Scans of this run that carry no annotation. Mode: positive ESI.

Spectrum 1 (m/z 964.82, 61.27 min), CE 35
473.520 21
921.888 100

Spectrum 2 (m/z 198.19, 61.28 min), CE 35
66.985 19
68.914 41
71.016 24
97.003 100
99.958 44
106.983 24
110.980 23
119.029 25
120.969 59
124.951 27
137.044 19
157.054 58
169.917 17
176.873 18

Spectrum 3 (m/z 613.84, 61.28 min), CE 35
382.027 13
432.989 30
440.927 13
452.860 15
458.181 62
487.180 23
529.782 49
549.644 100
566.872 22
570.350 15
576.957 39
578.060 16
595.019 33
596.380 44

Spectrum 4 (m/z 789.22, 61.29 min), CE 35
255.085 93
358.652 63
532.959 22
717.279 33
729.393 100
768.048 36
777.102 52

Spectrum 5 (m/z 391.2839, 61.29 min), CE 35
148.849 98
149.993 32
166.975 100
168.131 42
205.125 57
235.120 60
249.917 78
279.788 64
316.250 38
317.202 39
334.168 35
341.390 41
356.962 42
374.118 68

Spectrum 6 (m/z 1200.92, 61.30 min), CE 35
1172.612 100

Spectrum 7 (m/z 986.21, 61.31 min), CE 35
748.825 14
809.486 26
825.968 12
855.944 47
868.241 36
892.748 14
897.575 21
936.168 15
947.556 12
950.262 14
956.536 35
957.769 100
969.483 56
972.505 21

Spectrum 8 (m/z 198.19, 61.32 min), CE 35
72.004 13
81.084 15
83.000 47
91.038 12
95.061 30
96.961 100
100.096 12
106.951 30
110.943 20
114.076 14
120.944 38
137.993 12
156.953 25
180.131 30

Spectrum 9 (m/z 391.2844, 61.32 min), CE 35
132.868 18
166.984 62
167.828 58
179.192 25
219.276 25
276.187 17
278.970 40
280.045 57
328.984 28
342.898 18
357.340 30
374.300 100
375.390 24
383.415 73

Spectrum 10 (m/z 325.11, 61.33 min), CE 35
212.046 7
268.198 100
269.282 100
270.997 3
289.003 7
307.257 19

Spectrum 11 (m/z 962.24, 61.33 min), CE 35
686.463 21
702.538 9
753.058 16
811.253 30
829.869 21
840.266 62
877.655 6
909.734 15
916.635 9
938.049 100
938.842 10
940.175 18
944.832 6

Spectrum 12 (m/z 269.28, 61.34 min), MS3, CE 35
212.297 38
213.144 100
253.193 6

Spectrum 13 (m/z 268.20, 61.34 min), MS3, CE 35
212.131 100
252.160 11

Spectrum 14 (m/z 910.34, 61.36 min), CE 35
443.417 16
484.078 15
653.850 22
668.490 15
719.419 29
786.725 16
790.483 30
794.504 29
833.274 41
874.201 43
878.013 22
879.275 100
888.398 55
896.152 25

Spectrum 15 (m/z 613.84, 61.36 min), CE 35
271.029 14
356.178 23
410.434 67
466.914 58
504.335 11
541.724 100
549.483 53
567.147 55
568.022 14
577.393 11
578.199 16
581.832 40
585.168 52
595.524 72

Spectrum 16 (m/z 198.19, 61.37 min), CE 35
68.964 49
71.996 33
82.943 100
85.084 59
92.983 41
94.977 60
97.025 98
99.959 42
107.106 95
111.106 58
114.048 56
135.068 58
156.006 82
180.076 100

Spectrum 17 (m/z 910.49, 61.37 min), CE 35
536.819 53
612.604 47
691.338 50
731.208 33
735.099 27
759.802 100
771.991 64
808.052 26
855.707 45
859.669 62
863.671 65
865.450 18
878.332 22
884.269 45

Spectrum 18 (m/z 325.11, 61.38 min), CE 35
268.137 100
269.238 55
289.067 8
307.216 11

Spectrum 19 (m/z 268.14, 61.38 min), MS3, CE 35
212.119 100
252.284 6

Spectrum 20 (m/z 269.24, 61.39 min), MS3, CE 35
212.276 34
213.161 100
252.602 3
253.329 5

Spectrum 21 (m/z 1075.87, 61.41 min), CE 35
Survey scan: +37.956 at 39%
494.456 30
653.144 38
661.699 49
852.921 8
859.207 30
918.643 13
999.922 100
1001.867 76
1062.694 12

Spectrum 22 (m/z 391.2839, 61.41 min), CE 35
148.951 100
149.972 48
166.885 68
168.106 22
197.166 18
217.002 33
260.760 38
279.012 47
279.982 22
325.280 31
343.147 52
357.057 34
374.182 83
375.188 25

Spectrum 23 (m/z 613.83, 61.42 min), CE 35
179.089 30
379.427 31
435.218 61
473.495 39
511.074 27
530.435 21
567.056 98
571.756 16
572.649 33
577.297 19
587.532 34
595.429 100
596.167 28

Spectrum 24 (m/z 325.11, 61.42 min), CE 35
212.128 4
268.183 100
269.214 59
307.121 11

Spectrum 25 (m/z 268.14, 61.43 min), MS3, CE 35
212.052 100
252.224 4

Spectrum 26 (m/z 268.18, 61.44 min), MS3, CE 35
212.144 100
213.128 4
252.146 4

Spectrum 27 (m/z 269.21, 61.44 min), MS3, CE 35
212.210 35
213.113 100
252.996 5

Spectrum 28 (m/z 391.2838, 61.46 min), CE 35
122.954 18
124.995 13
138.855 12
148.936 100
150.054 41
166.977 29
167.808 25
207.192 12
225.190 13
278.814 34
279.971 37
329.244 17
343.276 42
374.248 47

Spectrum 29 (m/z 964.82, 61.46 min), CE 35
586.209 23
792.036 21
830.593 38
852.968 21
870.326 34
901.096 26
912.928 88
919.688 41
923.482 29
925.160 13
927.934 38
932.624 8
945.937 100
947.384 23

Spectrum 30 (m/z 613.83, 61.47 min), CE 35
315.427 100
379.102 67
524.697 61

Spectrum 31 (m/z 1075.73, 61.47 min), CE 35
859.510 21
1047.934 100
1057.025 30

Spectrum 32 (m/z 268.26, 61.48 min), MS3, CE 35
212.063 100
252.150 8

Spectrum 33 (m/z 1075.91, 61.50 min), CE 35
586.216 100
624.879 12
697.603 18
755.513 38
887.659 23
955.003 40
1036.374 52

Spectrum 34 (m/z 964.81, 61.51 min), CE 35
512.015 5
627.825 7
645.544 14
684.099 3
705.743 7
801.754 20
848.954 4
862.701 7
904.077 5
911.778 100
927.928 17
945.585 48
947.713 5

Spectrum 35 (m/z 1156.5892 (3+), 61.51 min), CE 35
1930.870 16
1955.664 86
1967.145 16
1971.046 88
1974.588 17
1977.455 17
1980.274 35
1982.303 100
1984.214 18
1986.269 30
1987.164 23
1988.402 27
1998.554 31
1999.308 30

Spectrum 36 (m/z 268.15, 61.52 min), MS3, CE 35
212.105 100
252.186 5

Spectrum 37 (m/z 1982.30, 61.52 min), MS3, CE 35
1830.925 27
1903.144 22
1913.065 22
1918.268 27
1919.958 33
1929.887 20
1931.518 20
1934.743 100
1945.818 65
1956.615 39
1958.040 28
1962.210 15
1965.951 38
1978.747 14

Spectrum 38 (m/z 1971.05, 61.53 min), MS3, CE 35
1897.008 74
1898.843 62
1904.420 32
1910.320 6
1914.965 5
1938.906 21
1947.717 30
1948.328 100
1956.054 19
1959.057 12
1960.585 5
1963.692 7
1964.485 23
1965.604 7

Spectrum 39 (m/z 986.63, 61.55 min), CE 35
633.023 71
676.817 40
725.239 69
743.022 52
754.404 46
825.991 100
879.754 55
899.688 35
918.161 46
940.289 46
961.631 39
969.729 82
970.582 72
972.451 44

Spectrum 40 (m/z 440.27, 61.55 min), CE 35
191.195 24
209.210 28
302.253 64
333.040 56
353.373 54
381.045 16
383.828 21
394.027 31
398.833 55
409.185 60
419.380 100
422.226 65
425.702 50
432.265 100

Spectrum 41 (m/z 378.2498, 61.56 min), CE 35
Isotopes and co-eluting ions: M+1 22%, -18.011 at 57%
126.870 15
147.135 27
153.053 29
169.192 13
207.183 16
210.875 17
244.033 26
289.116 13
291.202 19
337.028 17
342.100 21
342.988 36
360.149 93
361.175 100

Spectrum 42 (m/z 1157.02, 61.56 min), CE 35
422.430 12
568.186 37
714.442 28
891.621 12
899.154 7
984.499 35
1102.773 7
1139.404 100

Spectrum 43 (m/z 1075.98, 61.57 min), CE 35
285.697 100
568.651 60
777.983 35
907.111 56

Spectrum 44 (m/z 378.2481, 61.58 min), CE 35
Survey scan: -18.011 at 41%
127.084 12
141.166 9
145.058 25
151.090 26
156.835 14
161.187 18
165.120 22
173.072 13
183.945 14
217.008 13
221.048 9
342.767 40
360.377 100
361.257 56

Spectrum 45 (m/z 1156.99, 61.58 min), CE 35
1134.275 100

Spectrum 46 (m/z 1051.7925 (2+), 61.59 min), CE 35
1914.138 25
1919.649 4
1931.706 100
1942.851 11
1946.869 8
1955.178 4
1969.020 5
1972.221 4
1977.060 14
1979.071 4
1982.847 4
1985.357 4
1990.455 54
1995.170 7

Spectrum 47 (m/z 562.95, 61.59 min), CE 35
317.832 27
377.280 17
385.174 62
407.034 28
425.229 27
497.498 47
501.203 72
504.847 16
508.003 15
522.741 17
525.700 31
526.827 30
545.465 100

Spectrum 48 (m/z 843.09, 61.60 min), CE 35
399.444 9
532.471 26
712.348 24
761.003 31
805.248 10
807.470 18
824.039 100
830.340 32

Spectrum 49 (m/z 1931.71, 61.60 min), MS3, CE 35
1822.612 4
1850.476 6
1863.543 5
1877.536 10
1902.899 13
1911.231 6
1915.098 14
1918.494 4
1922.394 55
1925.055 100

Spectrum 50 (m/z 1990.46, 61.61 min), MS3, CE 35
1861.447 13
1894.417 10
1899.731 51
1924.710 100
1926.286 8
1935.625 6
1954.020 14
1968.011 8
1969.078 10
1969.981 76
1972.890 16
1981.749 13
1986.761 7
1987.706 10

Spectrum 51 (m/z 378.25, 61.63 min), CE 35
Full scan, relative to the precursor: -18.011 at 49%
121.018 56
125.103 32
132.943 22
134.860 26
147.039 22
165.001 43
251.299 82
254.990 23
289.135 80
329.186 23
342.019 28
342.939 87
360.004 100
361.119 90

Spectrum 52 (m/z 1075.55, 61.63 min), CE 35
612.195 50
966.431 100

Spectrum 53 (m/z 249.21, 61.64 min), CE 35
114.881 26
116.923 9
172.928 100
174.787 10
203.129 4
231.025 19

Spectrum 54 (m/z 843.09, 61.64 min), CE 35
395.019 17
481.139 16
496.160 20
621.274 35
678.670 24
695.251 37
740.838 27
745.079 44
779.118 26
781.463 14
804.763 14
807.910 55
823.927 100
825.049 62

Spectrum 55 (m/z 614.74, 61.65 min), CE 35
311.183 36
327.022 38
449.994 67
478.857 16
511.363 14
554.703 27
568.824 70
579.527 26
580.714 100
586.430 10
597.590 17

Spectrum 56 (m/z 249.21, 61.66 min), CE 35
114.903 32
116.970 6
173.014 100
174.864 7
188.936 3
192.999 4
203.038 3
206.193 4
231.026 13

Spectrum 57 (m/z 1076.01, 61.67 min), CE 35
505.957 89
645.487 21
673.128 51
678.523 25
682.841 58
719.670 100
791.831 64
794.156 34
863.277 56
898.743 61
922.543 22
952.805 25
967.662 29
1012.960 36

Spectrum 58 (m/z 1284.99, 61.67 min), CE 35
721.875 19
931.261 72
955.578 22
1020.923 11
1077.956 24
1097.725 28
1145.546 30
1184.808 100
1221.201 14

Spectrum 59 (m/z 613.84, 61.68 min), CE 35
189.927 5
193.162 6
308.358 8
415.389 12
425.249 10
482.806 5
498.829 20
506.267 7
515.147 12
535.311 7
567.547 14
581.730 14
595.522 100
596.328 31

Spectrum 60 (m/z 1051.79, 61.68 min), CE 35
909.761 100
965.107 91
973.073 47
978.619 60
1034.295 32

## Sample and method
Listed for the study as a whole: food metagenome, blank sample
Mass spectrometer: LTQ-FT (Thermo Fisher Scientific)
This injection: organism: food metagenome; food: Liquid milk
Study: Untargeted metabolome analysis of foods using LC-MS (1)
